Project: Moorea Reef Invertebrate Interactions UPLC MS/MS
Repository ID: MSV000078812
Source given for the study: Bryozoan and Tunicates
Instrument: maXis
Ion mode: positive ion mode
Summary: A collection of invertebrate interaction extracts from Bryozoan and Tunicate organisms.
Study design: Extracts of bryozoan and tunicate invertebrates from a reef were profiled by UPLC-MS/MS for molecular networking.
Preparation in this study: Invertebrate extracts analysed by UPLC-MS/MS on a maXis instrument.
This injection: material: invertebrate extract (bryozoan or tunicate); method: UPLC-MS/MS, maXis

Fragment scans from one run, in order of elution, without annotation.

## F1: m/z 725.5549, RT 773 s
mass/charge	I(rel)
158.9619	20
226.9474	27
268.8533	18
299.0125	18
309.2305	17
339.2875	32
345.2021	40
349.8300	17
401.9335	18
430.9059	17
437.1823	18
445.7072	20
591.4898	28
592.4872	20
685.0739	19
685.4384	36
686.4376	33
725.5446	100

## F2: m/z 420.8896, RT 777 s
mass/charge	I(rel)
107.9706	32
123.0390	43
172.1089	47
204.0457	34
216.9236	44
221.1496	31
226.9515	58
235.0592	36
263.1694	32
295.1141	32
317.2168	38
332.3203	32
357.1511	50
363.9832	32
419.1805	32
419.2690	66
419.2792	100
419.3119	35

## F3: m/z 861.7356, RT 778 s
mass/charge	I(rel)
146.9783	30
158.9609	55
211.1583	30
218.7897	39
226.9517	100
236.1644	31
279.2005	38
294.9378	35
349.1971	34
362.9206	57
369.2003	33
412.8640	37
420.8884	40
430.9192	34
479.2956	30
634.8599	35
763.7729	34
859.7083	47

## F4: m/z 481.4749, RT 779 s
mass/charge	I(rel)
123.0413	34
158.9610	26
214.2128	35
225.2415	33
234.8125	38
240.2340	100
241.2365	27
242.2518	45
253.2338	25
263.1212	29
278.2046	26
333.1768	29
343.1249	26
416.2865	29
445.9755	43
451.4679	30
479.2677	50
479.2932	35

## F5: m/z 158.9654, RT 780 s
mass/charge	I(rel)
115.0584	45
117.1285	36
120.0808	53
134.1006	45
145.0742	58
146.0803	100
147.0814	50

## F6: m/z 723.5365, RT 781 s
mass/charge	I(rel)
97.0657	40
105.0702	32
139.1523	37
149.9032	35
165.1615	36
226.9489	60
226.9819	33
228.9579	52
294.9332	33
294.9673	42
317.9436	33
364.2626	38
566.4892	40
567.5122	34
656.4883	36
685.4385	100
686.4434	66
721.5788	38

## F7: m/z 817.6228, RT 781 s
mass/charge	I(rel)
155.1077	28
184.0701	51
211.2104	29
226.9517	100
270.9756	32
391.2111	28
406.9465	35
430.9229	31
450.7130	37
470.3547	27
481.2224	29
519.2184	26
717.9783	32
727.5336	33
741.7006	27
815.6839	30
815.9020	26
817.6181	46

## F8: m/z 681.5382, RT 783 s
mass/charge	I(rel)
148.1092	37
158.9611	37
162.0248	33
163.1467	30
165.1617	31
226.9473	66
270.9756	51
315.9962	33
420.8906	33
435.8771	33
454.3523	32
524.4642	30
542.4921	100
543.4989	62
558.4868	64
678.5473	33
679.4651	60
679.5070	33

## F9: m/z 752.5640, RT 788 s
mass/charge	I(rel)
158.9619	24
196.0704	28
215.9976	24
226.9509	100
343.2126	24
363.2864	48
365.1600	24
389.2957	43
402.1994	25
430.9121	46
555.9949	25
589.5115	27
596.4894	28
597.4919	28
653.1230	24
693.5139	26
694.4705	28
695.4788	63

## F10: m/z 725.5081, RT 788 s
mass/charge	I(rel)
143.0859	16
158.9646	38
184.0077	19
226.9499	100
238.9661	17
357.9329	15
365.3023	19
385.8824	19
570.5293	15
570.5621	19
570.8502	16
575.5162	15
661.8235	17
668.4994	19
669.4926	20
686.4332	19
723.5156	17
723.5562	17

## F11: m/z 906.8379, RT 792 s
mass/charge	I(rel)
64.0303	13
130.1479	11
158.9637	26
226.9530	85
362.9259	89
430.9144	100
431.9155	23
446.8858	13
498.8996	66
499.8998	23
526.1578	13
566.8881	59
634.8806	17
702.8700	22
769.4835	14
770.8445	12
774.5338	12
844.5711	13

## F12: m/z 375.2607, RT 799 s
mass/charge	I(rel)
136.9265	58
154.9443	82
195.9984	63
212.0524	76
241.2070	59
256.2622	64
263.9025	58
264.2679	53
265.2740	100
275.1113	55
280.8682	61
286.1797	61
286.8834	59
304.8935	54
309.8687	58
331.8855	58
336.2442	54
357.7492	67
